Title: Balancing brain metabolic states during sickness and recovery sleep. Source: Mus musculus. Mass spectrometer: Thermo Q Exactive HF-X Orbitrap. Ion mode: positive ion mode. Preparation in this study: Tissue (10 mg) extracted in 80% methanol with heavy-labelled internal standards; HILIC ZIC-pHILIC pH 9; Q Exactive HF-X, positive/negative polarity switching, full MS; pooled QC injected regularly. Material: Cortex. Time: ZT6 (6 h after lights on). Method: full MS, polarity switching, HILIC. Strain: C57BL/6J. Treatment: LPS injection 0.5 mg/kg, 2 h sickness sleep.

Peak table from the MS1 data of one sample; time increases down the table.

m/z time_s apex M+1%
212.099 251 7.2e5 -
268.070 253 1.1e6 -
191.085 254 3.5e5 -
154.107 255 1.5e6 -
149.023 256 6.2e6 -
118.050 256 5.3e5 -
339.345 256 2.8e5 -
258.170 257 4.9e5 -
276.180 257 4.4e5 -
317.099 258 4.7e6 10
199.036 258 6.9e5 -
331.222 258 3.8e5 -
368.137 258 2.7e5 -
115.063 259 6.8e5 -
125.071 261 4.5e6 -
118.086 261 3.7e6 -
98.071 261 1.4e6 -
123.117 261 5.5e5 -
325.153 261 3.2e5 -
136.087 261 3.2e5 -
179.093 261 3.0e5 -
126.066 261 2.8e5 -
123.066 261 2.6e5 -
83.060 262 3.0e6 -
254.140 262 2.8e6 -
103.087 262 1.2e6 -
110.071 262 9.0e5 -
76.039 262 7.0e5 -
84.056 262 6.6e5 -
140.082 262 5.1e5 -
97.076 262 4.1e5 -
126.102 262 3.8e5 -
101.035 262 3.3e5 -
206.102 262 2.9e5 -
83.049 263 3.3e6 -
124.097 263 2.1e6 -
71.049 263 1.9e6 -
412.163 263 1.1e6 19
210.114 264 7.4e5 -
236.117 264 6.6e5 -
219.103 264 3.9e5 -
411.166 264 3.9e5 -
201.093 264 3.4e5 -
254.140 266 4.4e6 -
71.049 266 4.2e6 -
125.071 266 4.0e6 -
237.114 266 2.9e6 10
253.144 266 8.5e5 -
340.177 266 3.2e5 -
281.147 266 3.0e5 -
160.097 268 3.5e6 -
259.096 268 3.8e5 -
241.203 270 3.0e6 34
115.087 270 8.4e5 -
239.148 270 3.1e5 -
167.091 271 3.1e5 -
217.118 271 2.6e5 -
281.147 272 5.6e5 -
385.206 272 4.6e5 -
356.154 272 2.7e5 -
125.071 273 4.0e6 -
159.063 273 3.1e6 -
302.125 273 8.4e5 13
447.181 273 4.1e5 -
137.072 273 3.0e5 -
161.100 273 2.8e5 -
332.185 273 2.6e5 -
303.122 274 4.2e6 11
423.182 274 2.5e6 -
228.232 274 2.2e6 -
319.096 274 7.8e5 -
154.111 274 3.5e5 -
186.093 274 3.4e5 -
271.092 274 3.0e5 -
425.178 274 2.7e5 -
137.093 275 1.4e6 -
245.119 275 8.7e5 10
112.076 275 8.6e5 -
137.074 275 3.7e5 -
451.245 275 3.6e5 -
137.088 275 2.7e5 -
160.097 276 4.1e6 -
89.060 276 1.0e6 -
283.144 276 3.3e5 -
297.170 277 1.6e6 8
166.072 277 1.1e6 -
73.076 277 7.8e5 -
383.206 277 7.4e5 -
424.186 277 3.4e5 -
229.235 277 3.2e5 -
158.118 279 9.7e5 -
215.108 279 4.8e5 -
80.049 280 1.3e6 7
137.067 280 1.3e6 -
82.065 280 9.0e5 -
187.108 280 4.0e5 -
137.089 280 3.4e5 -
154.091 280 3.3e5 -
120.074 281 1.7e6 -
266.123 281 3.8e5 -
255.144 282 3.2e6 11
85.076 282 2.3e6 -
425.199 282 1.8e6 15
262.133 282 7.3e5 -
528.262 282 4.0e5 -
304.299 282 3.3e5 27
456.246 282 3.0e5 -
280.144 283 6.2e6 6
171.113 283 5.5e6 -
194.084 283 3.3e6 -
384.203 283 3.1e6 -
263.129 283 3.0e6 12
182.160 283 1.1e6 -
424.202 283 9.5e5 -
442.225 283 4.6e5 -
446.218 283 4.1e5 -
445.164 283 3.4e5 -
218.139 284 2.9e6 -
113.034 285 2.6e6 -
258.081 285 8.9e5 -
136.064 285 2.6e5 -
85.076 286 6.1e6 -
130.050 286 3.3e6 -
83.060 286 2.9e6 3
135.102 286 2.8e6 -
103.087 286 2.0e6 -
98.071 286 1.7e6 -
112.087 286 1.7e6 -
110.071 286 1.3e6 -
119.081 286 1.1e6 -
151.098 286 1.0e6 -
99.055 286 9.3e5 -
97.076 286 9.2e5 -
140.082 286 7.8e5 -
84.056 286 6.3e5 -
128.118 286 5.1e5 -
115.087 286 4.6e5 -
136.087 286 4.6e5 -
142.097 286 3.9e5 -
267.058 286 3.5e5 -
87.055 286 3.4e5 -
125.082 286 3.3e5 -
149.082 286 3.1e5 -
114.102 286 2.8e5 -
127.086 286 2.6e5 -
123.066 288 2.8e5 -
219.142 288 2.7e5 -
197.113 289 5.7e6 4
113.034 289 2.9e6 -
245.077 289 9.8e5 -
205.099 289 3.1e5 -
104.107 291 3.9e5 -
130.086 292 1.5e6 -
132.102 293 1.5e6 -
229.154 293 6.3e5 -
120.081 294 2.1e6 14
85.076 297 3.3e6 -
103.087 297 1.1e6 -
76.039 297 3.0e5 -
120.081 299 5.4e6 5
122.069 300 1.1e6 -
167.089 301 2.1e6 -
138.049 301 1.5e6 -
273.084 301 3.0e5 -
226.082 301 2.8e5 -
197.078 301 2.7e5 -
175.110 303 1.9e6 -
240.109 306 1.4e6 -
159.028 306 4.5e5 -
138.049 307 2.3e6 -
101.071 307 9.0e5 -
111.081 308 2.1e6 -
112.087 309 6.6e5 -
140.082 309 5.9e5 -
122.071 309 4.5e5 -
139.098 309 3.0e5 -
166.091 309 2.7e5 -
175.110 310 5.9e6 -
125.071 310 5.6e6 -
312.151 310 3.2e6 6
135.101 310 2.9e6 -
302.124 310 2.8e6 17
138.043 310 6.5e5 -
144.081 310 5.7e5 -
131.049 310 5.1e5 -
647.457 310 3.6e5 -
217.140 310 2.8e5 -
118.065 311 1.0e6 -
152.107 311 6.0e5 -
107.049 311 5.4e5 -
176.108 311 5.1e5 -
111.081 312 3.0e6 -
103.054 312 2.5e6 8
330.059 312 2.4e6 11
176.109 312 6.1e5 -
176.093 312 4.7e5 -
414.244 312 2.9e5 -
114.073 314 5.7e5 -
128.101 315 2.2e6 -
140.079 315 6.8e5 -
149.060 315 6.8e5 -
158.090 315 5.0e5 -
166.089 315 4.2e5 -
171.113 316 5.2e6 -
130.050 316 2.8e6 -
137.048 316 4.9e5 -
166.070 316 3.3e5 -
137.049 316 2.7e5 -
176.131 317 5.4e5 -
176.110 318 5.3e5 -
212.071 318 3.4e5 -
198.087 318 3.1e5 -
489.397 318 2.9e5 -
387.200 318 2.9e5 -
167.089 319 4.2e6 -
274.092 319 3.7e5 -
83.049 319 2.6e5 -
219.097 321 5.5e6 -
171.113 323 5.7e6 -
175.110 323 4.3e6 21
144.102 323 7.5e5 -
184.060 323 4.6e5 -
313.175 323 4.3e5 -
545.460 323 3.6e5 -
76.076 324 3.7e5 -
194.084 326 5.3e6 -
84.044 326 8.8e5 -
119.070 326 3.7e5 -
322.160 326 3.2e5 -
98.071 327 1.3e6 -
220.101 327 3.9e5 -
129.066 327 2.7e5 -
123.066 327 2.6e5 -
237.097 328 9.2e5 12
239.139 332 4.9e6 -
130.050 332 4.2e6 -
219.086 332 1.5e6 10
171.076 332 3.1e5 -
129.105 334 3.9e6 -
205.126 334 2.1e6 -
254.123 334 3.7e5 -
280.139 338 7.5e5 11
212.070 341 4.7e5 -
184.064 341 2.6e5 -
112.050 342 1.5e6 -
212.099 342 6.6e5 -
240.142 342 5.4e5 -
172.060 342 4.7e5 -
228.098 342 3.0e5 -
125.071 344 4.7e6 -
193.133 344 5.0e5 -
190.107 345 2.0e6 -
85.028 346 1.1e6 -
102.055 346 2.7e5 -
148.060 348 1.3e6 -
194.048 348 3.2e5 -
262.164 349 3.0e6 13
517.429 349 5.2e5 -
342.202 349 2.6e5 -
127.074 350 3.2e5 -
158.081 350 3.2e5 -
205.082 350 3.0e5 -
118.096 352 4.9e5 -
162.076 354 3.6e6 -
85.028 354 2.0e6 -
124.097 354 1.8e6 -
322.106 354 1.3e6 -
127.075 354 3.4e5 -
212.101 355 7.8e5 -
132.105 355 6.6e5 -
204.127 357 1.5e6 -
201.087 357 8.8e5 -
204.117 358 1.7e6 -
204.148 358 1.3e6 -
132.115 358 7.4e5 -
242.158 358 4.3e5 -
139.106 358 3.9e5 -
204.113 358 3.4e5 -
630.493 358 3.4e5 -
173.128 358 3.3e5 -
133.105 359 6.3e6 3
204.145 359 1.1e6 -
118.084 359 5.8e5 -
118.096 360 8.2e5 -
204.130 360 7.1e5 -
204.115 360 6.2e5 -
118.089 360 3.0e5 -
133.105 361 5.7e6 3
205.120 361 8.3e5 15
87.100 361 6.1e5 -
215.094 361 4.0e5 -
119.089 362 4.6e6 8
85.028 362 3.6e6 -
315.158 362 8.0e5 15
132.089 362 6.4e5 -
146.980 362 5.8e5 -
250.051 362 5.4e5 -
370.233 362 4.1e5 -
210.079 362 3.2e5 -
116.070 363 8.8e5 -
343.189 363 4.7e5 -
132.098 363 3.1e5 -
239.106 363 3.0e5 -
356.287 363 2.7e5 -
204.128 365 2.0e6 -
145.049 365 1.2e6 -
212.119 365 9.5e5 -
118.076 365 8.6e5 -
118.097 365 8.2e5 -
144.102 365 8.0e5 -
204.132 365 7.3e5 -
118.089 365 7.2e5 16
212.087 365 5.3e5 -
204.136 365 3.0e5 -
190.107 366 3.2e6 -
157.061 366 3.1e6 6
241.154 366 2.9e6 -
98.071 366 2.2e6 -
268.103 366 1.5e6 -
112.087 366 1.3e6 -
132.104 366 1.2e6 -
84.044 366 1.1e6 -
212.071 366 6.9e5 -
140.082 366 6.6e5 -
168.069 366 6.2e5 -
332.146 366 5.6e5 -
110.071 366 5.6e5 -
111.055 366 5.2e5 -
204.133 366 4.1e5 -
95.060 366 3.8e5 -
104.107 366 3.4e5 -
125.082 366 2.6e5 -
204.100 367 1.5e6 -
144.138 367 5.1e5 -
118.097 367 2.6e5 -
304.115 368 2.9e5 -
201.052 369 3.2e6 5
86.060 370 1.3e6 -
139.112 370 7.3e5 -
209.092 370 3.4e5 -
155.107 370 3.2e5 -
319.115 370 3.1e5 -
210.133 371 2.5e6 -
223.034 371 4.4e5 -
144.982 372 1.2e6 -
130.086 372 9.2e5 -
132.104 375 3.2e5 -
307.043 376 4.6e5 -
138.043 377 1.2e6 -
291.069 377 9.4e5 16
69.070 377 3.4e5 -
480.175 377 2.8e5 -
141.123 377 2.8e5 -
138.116 378 2.4e6 -
156.072 378 2.3e6 -
372.151 378 1.8e6 19
407.199 378 1.4e6 -
537.167 378 1.1e6 14
139.116 378 5.3e5 -
350.206 378 3.8e5 -
270.085 378 3.2e5 -
67.271 378 2.6e5 -
150.058 379 2.3e6 -
400.182 379 1.1e6 -
91.107 379 4.4e5 -
377.250 379 2.7e5 -
175.071 380 2.4e6 6
137.048 380 7.8e5 -
137.033 380 5.8e5 -
213.123 380 3.0e5 -
214.091 381 5.8e6 -
138.055 381 1.5e6 -
339.163 381 5.2e5 -
195.123 381 3.8e5 -
199.063 383 4.0e5 -
169.122 383 2.9e5 -
284.294 384 3.2e6 14
119.085 384 4.0e5 -
714.468 384 3.6e5 60
383.217 384 3.2e5 -
173.092 385 5.1e5 -
424.152 385 2.6e5 -
133.032 386 3.0e6 -
155.069 387 4.3e6 -
92.110 388 5.1e6 -
195.123 388 4.0e5 -
248.149 389 6.3e6 10
139.050 389 5.2e6 -
392.148 389 3.3e6 15
190.107 389 3.2e6 -
135.101 389 2.7e6 -
212.089 389 9.5e5 -
140.044 389 4.3e5 -
102.055 389 3.6e5 -
194.048 389 2.8e5 -
133.032 390 4.6e6 6
155.075 390 1.6e6 10
83.060 390 1.2e6 -
212.120 390 9.2e5 -
156.068 390 6.8e5 -
